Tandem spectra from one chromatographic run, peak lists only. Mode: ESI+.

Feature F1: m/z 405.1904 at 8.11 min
81.070=9
83.049=6
93.070=9
95.049=9
95.086=6
97.065=6
105.070=7
107.086=6
109.065=6
109.101=8
113.060=6
119.086=8
121.101=6
123.080=8
133.101=6
135.081=7
145.101=6
147.080=7
157.101=6
159.117=7
161.096=8
171.117=6
175.112=6
187.112=6
281.154=7
295.170=7
299.164=6
327.160=8
341.212=6
345.170=6
359.185=7
369.169=9
373.163=10
387.178=15
387.218=8
405.188=100

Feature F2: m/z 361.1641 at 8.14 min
81.070=5
93.070=5
95.086=6
97.065=6
107.086=7
109.065=6
109.101=5
119.086=5
121.065=6
123.080=6
133.101=7
135.080=7
145.102=6
157.101=6
161.096=6
171.117=6
173.097=5
183.117=5
213.128=6
227.107=6
227.144=5
241.122=6
255.138=7
269.154=7
283.133=7
283.169=6
297.148=8
297.185=7
301.144=9
315.159=9
315.196=6
325.179=6
329.138=7
343.154=11
343.191=12
361.162=100

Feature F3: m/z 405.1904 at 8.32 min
81.070=5
93.070=7
95.049=6
95.086=9
97.065=7
99.044=5
107.086=7
109.065=7
109.101=6
119.086=6
121.101=9
123.080=6
131.086=6
133.101=7
143.085=6
145.101=7
147.081=5
157.101=6
159.117=5
163.075=7
171.117=6
173.096=6
177.091=5
199.112=5
205.123=5
239.144=6
327.159=7
341.174=6
341.212=6
359.186=6
369.169=7
369.208=8
373.164=12
387.173=13
387.224=13
405.189=100

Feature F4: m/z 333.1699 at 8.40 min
81.070=7
93.070=7
95.086=8
97.065=7
105.070=8
107.086=12
109.065=10
109.101=8
119.085=11
125.096=10
135.080=7
145.101=11
147.081=8
157.101=9
159.081=8
159.117=9
171.117=8
173.097=8
175.112=7
185.133=8
187.111=8
199.112=8
213.128=10
227.143=11
241.123=7
241.159=7
255.138=14
269.154=12
269.190=7
273.148=12
287.164=13
297.148=7
301.144=9
315.159=24
315.196=15
333.168=100

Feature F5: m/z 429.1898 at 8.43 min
81.070=8
83.049=6
93.070=7
95.049=7
95.086=5
97.065=9
105.070=6
107.085=7
109.065=7
109.101=6
119.086=6
121.101=10
123.042=6
123.080=8
125.060=5
133.102=6
135.080=8
137.059=6
145.101=8
157.102=5
159.117=6
165.091=7
171.118=5
173.096=6
177.091=6
187.111=5
199.111=5
211.111=5
215.107=5
229.122=5
362.168=6
383.224=5
385.198=5
388.181=5
411.177=8
429.188=100

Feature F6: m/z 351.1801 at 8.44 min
83.049=17
93.070=16
95.086=16
97.065=16
107.086=21
109.065=19
109.101=19
119.086=17
121.101=19
123.081=16
133.101=15
135.081=14
145.101=18
147.081=14
147.117=15
149.096=18
161.096=14
165.091=15
171.117=17
177.091=15
185.133=15
213.128=14
245.153=16
255.138=14
273.149=21
287.164=16
287.201=26
291.159=16
293.136=31
305.175=18
315.159=15
315.196=22
319.154=23
333.169=34
333.206=25
351.178=100

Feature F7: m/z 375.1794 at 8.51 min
81.070=4
95.049=6
95.086=6
97.065=6
107.086=6
109.065=5
109.101=5
119.086=5
133.101=8
135.080=4
137.096=4
145.101=4
147.080=4
149.096=4
157.101=5
159.117=5
161.096=5
171.117=5
175.112=4
177.091=5
183.117=4
197.133=4
209.133=4
269.154=5
283.169=6
297.148=4
311.165=6
315.160=6
329.174=8
331.189=7
339.158=5
339.195=4
343.155=6
357.170=10
357.206=9
375.178=100

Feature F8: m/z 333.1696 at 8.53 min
93.070=10
95.049=9
95.086=11
105.070=8
107.086=11
109.065=13
119.085=10
121.101=11
123.081=10
133.101=9
135.080=10
145.101=10
157.101=15
159.117=11
171.117=9
173.096=10
175.112=9
177.091=9
185.133=11
187.112=8
199.112=11
213.128=12
227.144=9
241.122=11
255.139=12
259.133=10
269.154=14
273.148=15
287.164=23
287.200=10
297.149=13
297.185=10
301.144=12
315.159=27
315.196=22
333.168=100

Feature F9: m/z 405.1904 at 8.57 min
81.070=7
93.070=6
95.049=7
95.086=6
97.065=8
107.086=9
109.065=9
109.101=7
113.060=6
119.086=9
121.065=6
121.101=7
123.080=10
133.101=8
135.080=7
151.076=6
157.101=8
159.117=6
161.096=6
163.075=7
171.117=8
175.112=6
183.116=6
189.090=6
191.107=6
313.143=7
327.160=6
341.175=8
341.212=7
355.154=6
369.167=7
369.206=7
373.164=6
387.176=12
387.218=7
405.189=100

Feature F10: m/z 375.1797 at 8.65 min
81.070=5
83.049=5
95.049=5
95.086=6
97.065=6
99.044=6
105.070=5
107.086=6
109.065=8
113.060=5
119.086=6
123.081=6
133.101=7
135.081=5
143.085=4
145.101=5
159.117=6
183.117=5
199.112=7
201.091=5
203.106=5
241.122=5
255.138=4
269.154=7
297.149=7
311.200=5
315.159=6
329.174=5
329.211=5
331.188=5
339.158=6
339.197=5
343.154=6
357.169=13
357.207=8
375.178=100

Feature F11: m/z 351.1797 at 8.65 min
81.070=12
93.070=14
97.065=14
107.086=20
109.065=18
109.101=14
119.086=18
121.101=18
123.042=17
123.081=17
131.086=15
133.101=14
135.081=17
145.101=13
147.080=12
149.096=15
157.101=13
171.117=17
173.096=14
185.132=14
217.123=14
231.138=14
235.094=13
245.153=13
255.138=18
273.149=25
287.164=17
291.159=16
293.137=35
301.143=12
315.159=15
315.197=12
319.154=24
333.169=23
333.206=16
351.178=100

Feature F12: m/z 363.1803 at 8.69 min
81.070=10
90.977=10
93.070=10
95.049=11
95.086=13
97.065=11
105.070=10
107.086=10
109.065=13
109.101=11
119.086=11
123.080=13
133.101=11
135.081=11
145.101=10
159.117=11
163.075=16
177.091=11
203.107=11
225.128=11
229.123=12
239.143=10
243.138=14
257.155=14
271.167=12
285.149=15
299.164=12
303.159=11
305.254=11
314.259=12
317.175=13
327.159=15
331.153=13
345.169=25
345.207=16
363.178=100

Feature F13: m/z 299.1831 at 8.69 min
81.070=38
93.070=42
95.086=50
97.065=46
105.070=42
107.086=49
109.065=64
109.101=41
111.044=41
119.086=55
121.065=33
121.101=51
123.080=69
133.101=57
139.074=38
145.101=46
147.081=42
149.097=35
157.101=35
161.097=44
171.117=33
179.107=39
187.112=47
189.092=37
189.127=35
197.096=36
203.107=37
207.101=35
211.113=34
225.128=36
239.107=33
239.143=48
240.233=100
253.160=51
281.117=41
281.154=44

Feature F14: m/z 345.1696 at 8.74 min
95.085=5
97.065=5
99.044=5
105.070=5
107.086=6
109.101=5
119.085=7
121.101=5
123.042=11
123.081=5
133.101=5
135.080=5
137.058=7
137.096=5
145.101=5
147.080=4
157.101=6
161.096=5
169.102=4
173.096=4
183.116=6
197.078=9
197.096=6
211.112=5
225.128=5
239.143=6
267.138=7
271.169=4
281.154=6
285.148=10
285.184=5
299.164=7
313.143=6
327.158=15
327.196=9
345.167=100

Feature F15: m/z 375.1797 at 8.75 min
93.070=5
95.049=6
95.086=6
97.065=5
99.044=5
107.086=6
109.065=6
109.101=7
111.044=5
113.060=5
119.086=7
121.065=5
121.101=5
123.081=6
133.101=5
145.101=6
147.081=5
149.096=6
151.075=6
159.117=6
161.096=6
169.101=6
173.096=5
185.133=5
187.112=5
203.107=5
269.154=7
297.149=6
311.201=6
315.160=6
325.144=5
339.195=6
343.153=9
357.170=9
357.208=10
375.178=100

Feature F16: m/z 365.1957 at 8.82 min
83.049=18
93.070=17
95.086=21
97.065=18
99.044=17
105.070=17
107.086=30
109.065=23
109.101=26
119.085=24
121.101=24
123.080=28
135.080=23
145.101=22
149.096=20
157.101=24
159.117=25
161.096=16
163.075=20
173.096=18
193.085=22
203.106=17
227.143=17
259.170=20
269.154=26
273.150=16
287.164=29
301.179=27
305.175=17
319.190=24
329.174=25
330.179=23
333.170=53
347.185=33
348.189=24
365.194=100

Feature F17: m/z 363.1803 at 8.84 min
81.070=9
90.977=11
95.049=9
95.086=16
97.065=10
107.085=12
109.065=16
109.101=9
121.065=9
121.101=10
123.080=13
135.080=10
145.101=10
151.076=9
157.101=11
159.117=9
161.096=11
171.117=9
179.107=9
185.132=11
225.128=10
229.122=9
239.143=9
243.138=10
257.153=9
271.169=11
285.149=16
299.164=10
303.159=12
313.144=9
317.174=15
327.158=9
331.154=12
345.172=19
345.204=21
363.178=100

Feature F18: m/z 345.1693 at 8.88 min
81.070=6
93.070=7
95.049=6
95.086=11
97.065=6
99.044=6
105.070=6
107.086=9
109.065=7
109.101=6
119.086=9
123.042=17
123.081=7
131.086=6
133.101=7
137.058=8
137.096=6
145.101=9
151.075=7
157.101=7
169.101=6
171.117=9
187.112=6
197.078=10
197.133=7
209.081=11
239.107=6
253.122=7
267.139=6
281.154=8
285.149=6
299.126=13
299.163=6
327.159=15
327.196=9
345.167=100

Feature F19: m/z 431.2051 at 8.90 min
81.070=7
90.977=5
93.070=6
95.049=6
95.086=5
97.065=7
105.070=5
107.086=6
109.065=6
109.102=5
119.086=7
121.065=5
121.101=5
123.041=13
123.081=5
125.060=6
135.081=6
137.058=6
145.102=6
147.117=5
149.096=5
157.102=4
159.118=5
161.096=4
173.097=5
177.091=5
179.108=6
195.118=4
197.079=8
199.112=4
209.079=9
353.176=4
385.202=5
399.181=7
413.198=9
431.206=100

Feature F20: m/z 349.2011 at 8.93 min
93.070=7
95.086=8
107.086=9
109.065=7
109.101=6
119.086=8
121.101=6
123.081=10
133.101=7
135.081=6
145.101=8
149.096=7
157.102=6
159.117=9
161.096=6
163.074=8
163.112=6
171.116=8
173.096=6
187.112=7
197.132=6
211.148=6
257.154=10
271.138=7
271.169=10
285.185=10
289.143=9
289.179=9
299.164=6
303.195=9
313.179=9
317.137=11
317.174=7
331.153=7
331.191=16
349.198=100

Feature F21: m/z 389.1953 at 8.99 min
81.070=5
83.049=5
93.070=5
95.049=6
95.086=6
97.065=8
107.086=6
109.065=6
109.101=5
119.086=6
121.101=8
123.080=6
131.086=4
133.101=5
135.081=4
145.101=7
147.080=5
159.116=5
161.096=5
163.075=5
171.117=5
183.117=5
185.132=5
187.113=4
203.106=4
227.142=4
265.159=5
311.164=8
329.175=5
343.189=5
353.174=6
353.209=4
357.170=8
371.182=14
371.224=4
389.194=100

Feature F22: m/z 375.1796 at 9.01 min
81.070=6
93.070=7
95.049=6
95.086=7
97.065=8
99.044=6
105.070=7
107.086=10
109.065=9
109.101=6
119.086=9
121.101=8
123.081=9
135.080=5
145.101=9
147.080=6
151.076=5
159.117=6
163.076=6
169.102=5
171.117=6
173.096=6
175.112=6
199.112=8
237.127=6
269.154=5
283.133=7
297.149=8
311.201=6
315.159=7
329.174=6
339.196=6
343.153=10
357.170=9
357.208=11
375.177=100

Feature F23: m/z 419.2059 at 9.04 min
81.070=9
83.049=7
85.065=6
93.070=9
95.086=8
97.065=9
99.044=9
107.085=7
109.065=12
109.101=8
119.086=9
121.065=8
121.101=9
123.042=18
123.080=8
133.101=7
135.080=9
137.058=13
139.075=6
145.102=7
147.081=6
151.075=8
161.096=8
163.075=7
171.117=6
173.097=6
175.075=6
179.068=6
197.079=6
355.190=8
373.200=7
383.184=8
387.179=11
401.189=7
401.233=9
419.209=100

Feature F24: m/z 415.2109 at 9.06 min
81.070=6
93.070=7
95.049=10
95.086=11
97.065=13
99.044=6
107.086=8
109.065=7
109.101=9
111.080=7
113.060=7
119.086=11
121.101=8
123.042=21
123.081=8
131.085=6
133.101=8
135.080=9
137.058=8
137.096=7
145.102=9
147.117=6
157.102=6
159.081=7
159.117=7
161.096=8
173.096=7
175.112=7
181.084=7
187.112=7
193.085=7
195.101=6
197.079=7
209.079=7
397.201=10
415.211=100

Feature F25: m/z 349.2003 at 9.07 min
93.070=5
95.049=5
95.086=6
107.086=7
109.065=6
109.101=6
119.086=7
121.101=9
123.080=5
133.101=5
135.081=5
145.101=5
149.096=5
151.075=5
157.101=5
159.117=5
161.096=6
163.112=7
171.117=5
177.091=5
187.112=5
201.128=5
229.123=5
257.154=5
271.132=6
271.169=6
285.185=8
289.143=5
289.180=5
299.164=6
313.180=5
317.138=6
317.176=10
331.190=15
332.193=8
349.198=100

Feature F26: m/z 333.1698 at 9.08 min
81.070=13
95.086=14
105.070=8
107.086=17
109.101=13
119.086=10
121.101=12
123.080=9
133.101=10
145.101=10
147.081=8
157.101=9
159.117=11
171.117=9
173.132=9
185.132=9
187.112=9
199.112=10
213.129=9
227.143=10
231.138=9
241.122=11
255.138=11
255.175=10
269.157=9
269.189=9
273.148=14
273.184=18
279.233=13
287.164=13
287.200=14
297.184=10
301.143=17
315.159=17
315.196=25
333.168=100

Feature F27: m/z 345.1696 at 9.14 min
93.070=8
95.086=11
97.065=8
99.044=7
107.086=10
109.065=10
119.086=7
121.101=7
123.042=17
123.081=10
133.101=7
135.081=6
137.057=12
157.101=8
159.117=6
161.096=6
169.101=6
173.096=6
179.068=6
183.117=6
187.112=6
197.078=10
211.112=6
225.128=6
267.138=9
271.116=6
281.153=8
285.148=10
285.185=6
299.164=13
299.200=6
313.144=7
313.179=7
327.158=14
327.195=11
345.167=100

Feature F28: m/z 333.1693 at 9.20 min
81.070=10
93.070=8
95.049=10
95.086=11
107.086=10
109.065=14
109.101=11
119.085=12
121.101=11
123.080=12
133.101=10
135.080=8
145.101=11
149.096=8
157.101=11
159.117=13
173.096=11
185.133=9
187.112=9
199.112=9
213.128=14
231.137=11
241.121=12
255.138=15
255.175=10
259.133=9
269.153=11
269.190=8
273.149=17
287.164=14
287.201=10
297.185=9
301.143=16
315.159=17
315.195=19
333.167=100

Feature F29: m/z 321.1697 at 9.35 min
81.070=58
93.070=28
95.086=45
105.070=45
107.085=37
109.065=24
109.101=29
119.086=48
121.101=36
123.117=32
131.086=36
133.101=35
135.080=23
145.101=48
147.117=27
157.101=25
159.117=54
161.133=37
171.117=32
173.133=57
183.117=33
185.133=64
187.148=44
197.133=40
201.127=29
201.164=23
203.143=29
215.143=26
243.137=23
273.221=53
275.200=23
285.185=23
285.221=55
303.196=33
303.232=69
321.168=100

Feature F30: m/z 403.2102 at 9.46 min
81.070=7
83.049=5
93.070=8
95.049=10
95.086=10
97.065=12
99.044=7
105.070=8
107.086=11
109.065=12
109.101=7
119.086=8
121.065=11
121.101=7
123.042=7
123.081=12
133.065=5
133.101=7
135.080=7
137.059=5
137.096=8
145.065=6
145.101=10
147.080=9
149.096=6
157.102=6
159.117=6
171.117=8
175.075=6
187.112=6
339.197=6
343.191=5
371.147=6
371.186=9
385.199=11
403.209=100

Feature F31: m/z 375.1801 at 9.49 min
81.070=6
95.049=6
95.086=9
97.065=7
105.070=6
107.086=8
109.065=8
119.086=11
121.101=9
123.081=7
133.065=11
133.101=6
135.081=7
145.101=6
151.075=7
157.102=7
159.118=8
161.096=6
171.117=6
173.096=6
177.090=6
181.123=16
183.117=6
185.133=5
195.117=5
199.111=6
241.122=6
297.149=5
297.186=6
313.181=17
315.158=6
343.154=9
343.191=7
357.168=7
357.206=12
375.177=100

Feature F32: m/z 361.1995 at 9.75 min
81.070=8
93.070=6
95.049=6
95.086=6
97.065=10
105.070=6
107.085=7
109.065=7
109.101=7
111.080=7
113.059=5
119.086=7
121.101=7
123.081=9
133.101=7
135.080=8
137.096=5
145.101=6
149.096=6
151.076=5
157.101=6
159.117=5
161.096=5
163.075=5
171.117=5
175.111=6
177.091=6
197.132=5
199.112=6
269.154=5
283.169=10
311.164=6
315.195=6
329.174=13
343.190=12
361.198=100

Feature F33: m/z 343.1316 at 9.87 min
81.070=8
83.049=4
93.070=4
95.049=6
95.086=9
97.065=8
99.044=4
105.070=4
107.086=6
109.065=5
109.101=7
111.081=4
113.060=6
119.085=4
121.065=11
121.101=9
123.042=7
123.081=8
133.101=6
135.080=4
137.058=4
149.096=5
157.101=4
171.117=5
173.096=6
187.112=4
209.133=4
223.112=4
251.143=4
269.117=4
283.133=5
283.170=4
311.128=5
311.164=5
325.180=6
343.133=100

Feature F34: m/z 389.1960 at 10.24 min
81.070=13
85.065=11
93.070=13
95.049=13
95.085=21
97.065=20
105.070=12
107.086=20
109.065=18
109.101=15
111.080=9
119.086=13
121.101=15
123.042=13
123.080=23
123.117=11
133.065=17
133.101=12
135.080=17
137.096=12
145.101=12
149.096=9
151.075=10
161.095=11
161.133=9
163.112=10
181.123=14
187.112=12
205.086=12
256.235=16
270.250=10
313.180=28
353.173=10
357.207=12
371.222=13
389.192=100

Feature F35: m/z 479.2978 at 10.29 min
81.070=5
93.070=4
95.049=6
95.086=8
97.065=7
99.044=4
105.070=6
107.086=10
109.065=8
109.101=7
111.080=5
113.060=7
115.075=4
119.085=7
121.101=13
123.042=11
123.080=12
133.101=8
137.058=7
139.075=5
145.101=5
157.101=4
159.117=4
161.096=5
171.117=4
173.097=4
175.112=4
179.069=5
185.133=4
191.069=5
193.084=10
195.100=5
235.131=5
237.110=4
321.203=7
479.295=100

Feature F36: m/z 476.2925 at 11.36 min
291.078=26
347.141=36
403.204=100
459.266=46

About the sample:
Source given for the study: environmental samples
Mass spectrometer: Q Exactive
Study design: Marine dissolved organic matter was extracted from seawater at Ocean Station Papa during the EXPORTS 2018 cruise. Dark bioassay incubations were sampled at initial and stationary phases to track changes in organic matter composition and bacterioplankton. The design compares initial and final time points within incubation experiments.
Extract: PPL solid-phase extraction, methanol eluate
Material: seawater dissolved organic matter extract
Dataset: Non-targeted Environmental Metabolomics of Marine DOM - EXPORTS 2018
